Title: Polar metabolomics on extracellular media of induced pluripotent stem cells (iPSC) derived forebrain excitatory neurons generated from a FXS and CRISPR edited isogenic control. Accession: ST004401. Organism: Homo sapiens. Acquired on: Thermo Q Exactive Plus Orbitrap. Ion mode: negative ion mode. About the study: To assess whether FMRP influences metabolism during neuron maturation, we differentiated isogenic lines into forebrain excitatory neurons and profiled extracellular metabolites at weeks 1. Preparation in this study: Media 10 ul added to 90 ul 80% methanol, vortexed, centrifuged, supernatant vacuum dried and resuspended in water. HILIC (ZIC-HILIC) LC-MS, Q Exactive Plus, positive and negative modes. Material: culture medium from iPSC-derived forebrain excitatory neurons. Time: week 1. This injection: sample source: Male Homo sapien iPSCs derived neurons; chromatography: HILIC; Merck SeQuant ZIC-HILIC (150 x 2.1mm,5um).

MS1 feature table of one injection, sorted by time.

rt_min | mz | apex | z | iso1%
11.08 | 191.093 | 7.4e4 | - | -
11.08 | 182.047 | 7.3e4 | - | -
11.08 | 259.839 | 7.1e4 | - | -
11.08 | 242.104 | 7.0e4 | - | -
11.08 | 142.040 | 7.0e4 | - | -
11.08 | 240.089 | 6.5e4 | - | -
11.08 | 170.046 | 6.2e4 | - | -
11.08 | 215.093 | 6.0e4 | - | -
11.08 | 147.055 | 5.1e4 | - | -
11.08 | 218.104 | 5.0e4 | - | -
11.08 | 336.847 | 5.0e4 | 1 | 10
11.08 | 308.048 | 4.7e4 | - | -
11.08 | 153.030 | 4.4e4 | - | -
11.08 | 221.068 | 4.1e4 | - | -
11.08 | 227.105 | 4.0e4 | - | -
11.08 | 207.088 | 3.9e4 | - | -
11.08 | 76.003 | 3.9e4 | - | -
11.08 | 222.078 | 3.8e4 | - | -
11.08 | 227.068 | 3.8e4 | - | -
11.08 | 84.019 | 3.7e4 | - | -
11.08 | 136.014 | 3.7e4 | - | -
11.08 | 141.030 | 3.4e4 | - | -
11.08 | 241.120 | 3.4e4 | - | -
11.08 | 554.763 | 3.3e4 | - | -
11.08 | 268.095 | 3.3e4 | - | -
11.10 | 336.859 | 2.8e5 | - | -
11.10 | 124.050 | 2.2e5 | - | -
11.10 | 176.916 | 2.1e5 | - | -
11.10 | 314.865 | 2.1e5 | 1 | 15
11.10 | 330.842 | 1.9e5 | - | -
11.10 | 79.956 | 1.7e5 | - | -
11.10 | 218.905 | 1.1e5 | - | -
11.10 | 434.813 | 9.5e4 | - | -
11.10 | 176.046 | 7.7e4 | - | -
11.10 | 254.894 | 7.4e4 | - | -
11.10 | 241.084 | 6.9e4 | - | -
11.10 | 149.035 | 4.8e4 | - | -
11.10 | 123.038 | 4.5e4 | - | -
11.10 | 332.838 | 4.0e4 | - | -
11.10 | 338.854 | 4.0e4 | - | -
11.10 | 158.054 | 4.0e4 | - | -
11.10 | 186.067 | 3.6e4 | - | -
11.10 | 352.824 | 3.5e4 | - | -
11.12 | 138.970 | 2.2e5 | - | -
11.12 | 236.884 | 1.3e5 | - | -
11.12 | 96.990 | 1.2e5 | - | -
11.12 | 194.919 | 7.5e4 | - | -
11.12 | 232.874 | 5.4e4 | - | -
11.12 | 90.026 | 3.7e4 | - | -
11.15 | 96.963 | 2.4e5 | - | -
11.15 | 96.956 | 2.2e5 | - | -
11.15 | 456.809 | 9.4e4 | - | -
11.15 | 136.939 | 8.8e4 | - | -
11.15 | 96.928 | 8.8e4 | - | -
11.15 | 91.039 | 4.0e4 | - | -
11.17 | 176.932 | 7.5e4 | - | -
11.17 | 216.897 | 6.1e4 | - | -
11.18 | 254.857 | 3.2e4 | - | -
11.20 | 129.018 | 7.0e4 | - | -
11.20 | 238.891 | 6.8e4 | - | -
11.20 | 238.879 | 4.8e4 | - | -
11.22 | 111.008 | 1.1e5 | - | -
11.22 | 252.915 | 8.8e4 | - | -
11.22 | 158.934 | 8.8e4 | - | -
11.22 | 332.969 | 8.1e4 | - | -
11.22 | 173.008 | 5.3e4 | - | -
11.22 | 216.918 | 5.1e4 | - | -
11.22 | 192.910 | 4.4e4 | - | -
11.22 | 260.873 | 3.7e4 | - | -
11.25 | 116.927 | 2.2e5 | - | -
11.25 | 175.024 | 8.6e4 | - | -
11.25 | 224.906 | 3.9e4 | - | -
11.25 | 238.901 | 3.3e4 | - | -
11.27 | 117.020 | 9.8e4 | - | -
11.27 | 311.169 | 7.9e4 | - | -
11.27 | 189.041 | 4.0e4 | - | -
11.30 | 151.075 | 3.7e4 | - | -
11.32 | 213.186 | 3.5e4 | - | -
11.32 | 136.039 | 3.2e4 | - | -
11.34 | 130.040 | 2.9e5 | - | -
11.34 | 115.029 | 3.6e4 | - | -
11.34 | 276.973 | 3.4e4 | - | -
11.34 | 136.961 | 3.2e4 | - | -
11.37 | 147.030 | 6.6e4 | - | -
11.37 | 134.071 | 6.4e4 | - | -
11.37 | 142.040 | 5.1e4 | - | -
11.37 | 218.068 | 4.0e4 | - | -
11.37 | 163.050 | 3.4e4 | - | -
11.39 | 98.023 | 1.9e5 | - | -
11.39 | 94.003 | 8.1e4 | - | -
11.39 | 176.057 | 5.9e4 | - | -
11.39 | 158.943 | 5.7e4 | - | -
11.39 | 107.037 | 4.9e4 | - | -
11.39 | 180.077 | 3.3e4 | - | -
11.42 | 81.044 | 2.3e5 | - | -
11.42 | 193.035 | 1.4e5 | - | -
11.42 | 118.050 | 1.3e5 | - | -
11.42 | 76.003 | 3.5e4 | - | -
11.42 | 106.980 | 3.4e4 | - | -
11.44 | 74.023 | 1.6e5 | - | -
11.44 | 152.926 | 4.7e4 | - | -
11.44 | 84.019 | 4.4e4 | - | -
11.44 | 79.029 | 4.2e4 | - | -
11.44 | 178.073 | 3.5e4 | - | -
11.44 | 117.045 | 3.5e4 | - | -
11.44 | 220.084 | 3.3e4 | - | -
11.44 | 72.992 | 3.2e4 | - | -
11.47 | 78.958 | 2.8e5 | - | -
11.47 | 192.919 | 5.3e4 | - | -
11.47 | 263.097 | 4.4e4 | - | -
11.47 | 176.046 | 4.1e4 | - | -
11.47 | 197.083 | 3.5e4 | - | -
11.47 | 100.003 | 3.3e4 | - | -
11.47 | 153.030 | 3.2e4 | - | -
11.49 | 108.032 | 3.9e4 | - | -
11.51 | 188.954 | 4.1e4 | - | -
11.54 | 107.037 | 4.4e4 | - | -
11.59 | 126.935 | 2.9e5 | - | -
11.64 | 170.081 | 3.7e4 | - | -
11.66 | 167.107 | 3.4e4 | - | -
11.68 | 176.941 | 5.6e4 | - | -
11.68 | 155.065 | 3.9e4 | - | -
11.71 | 118.050 | 2.8e5 | - | -
11.71 | 74.023 | 2.0e5 | - | -
11.71 | 151.075 | 4.1e4 | - | -
11.73 | 263.125 | 5.5e4 | - | -
11.78 | 149.046 | 3.1e5 | - | -
11.78 | 107.043 | 2.9e5 | - | -
11.78 | 93.008 | 2.9e5 | - | -
11.78 | 172.062 | 2.8e5 | - | -
11.78 | 187.062 | 2.7e5 | - | -
11.78 | 161.046 | 2.5e5 | - | -
11.78 | 98.023 | 2.5e5 | - | -
11.78 | 177.077 | 2.2e5 | - | -
11.78 | 190.073 | 2.0e5 | - | -
11.78 | 116.024 | 1.9e5 | - | -
11.78 | 184.062 | 1.7e5 | - | -
11.78 | 117.019 | 1.7e5 | - | -
11.78 | 135.030 | 1.6e5 | - | -
11.78 | 108.038 | 1.5e5 | - | -
11.78 | 164.046 | 1.5e5 | - | -
11.78 | 150.030 | 1.4e5 | - | -
11.78 | 94.003 | 1.4e5 | - | -
11.78 | 228.089 | 1.4e5 | - | -
11.78 | 160.062 | 1.4e5 | - | -
11.78 | 213.089 | 1.3e5 | - | -
11.78 | 212.094 | 1.3e5 | - | -
11.78 | 138.030 | 1.2e5 | - | -
11.78 | 147.030 | 1.2e5 | - | -
11.78 | 162.078 | 1.2e5 | - | -
11.78 | 225.089 | 1.2e5 | 1 | 20
11.78 | 146.054 | 1.1e5 | - | -
11.78 | 211.073 | 1.1e5 | - | -
11.78 | 156.056 | 1.1e5 | - | -
11.78 | 178.061 | 1.0e5 | - | -
11.78 | 174.078 | 1.0e5 | - | -
11.78 | 140.045 | 9.8e4 | - | -
11.78 | 205.073 | 9.5e4 | - | -
11.78 | 143.035 | 9.5e4 | - | -
11.78 | 241.084 | 9.3e4 | - | -
11.78 | 137.046 | 9.2e4 | - | -
11.78 | 142.040 | 8.9e4 | - | -
11.78 | 255.101 | 8.6e4 | - | -
11.78 | 243.100 | 8.6e4 | - | -
11.78 | 226.073 | 8.6e4 | - | -
11.78 | 203.057 | 8.5e4 | - | -
11.78 | 151.062 | 8.4e4 | - | -
11.78 | 176.046 | 8.2e4 | - | -
11.78 | 107.037 | 8.1e4 | - | -
11.78 | 229.084 | 8.1e4 | - | -
11.78 | 149.035 | 8.0e4 | - | -
11.78 | 242.105 | 7.8e4 | - | -
11.78 | 146.046 | 7.4e4 | - | -
11.78 | 98.035 | 7.2e4 | - | -
11.78 | 230.105 | 7.2e4 | - | -
11.78 | 188.093 | 7.1e4 | - | -
11.78 | 79.029 | 7.0e4 | - | -
11.78 | 170.046 | 7.0e4 | - | -
11.78 | 190.062 | 6.6e4 | - | -
11.78 | 84.019 | 6.3e4 | - | -
11.78 | 185.046 | 6.2e4 | - | -
11.78 | 76.003 | 6.0e4 | - | -
11.78 | 97.003 | 6.0e4 | - | -
11.78 | 117.045 | 5.7e4 | - | -
11.78 | 123.030 | 5.6e4 | - | -
11.78 | 218.068 | 5.4e4 | - | -
11.78 | 230.068 | 5.3e4 | - | -
11.78 | 244.084 | 5.3e4 | - | -
11.78 | 180.077 | 5.0e4 | - | -
11.78 | 212.057 | 5.0e4 | - | -
11.78 | 126.030 | 4.9e4 | - | -
11.78 | 257.116 | 4.9e4 | - | -
11.78 | 215.057 | 4.8e4 | - | -
11.78 | 207.088 | 4.5e4 | - | -
11.78 | 187.098 | 4.4e4 | - | -
11.78 | 100.003 | 4.4e4 | - | -
11.78 | 222.078 | 4.3e4 | - | -
11.78 | 220.084 | 4.2e4 | - | -
11.78 | 147.055 | 4.2e4 | - | -
11.78 | 115.014 | 4.2e4 | - | -
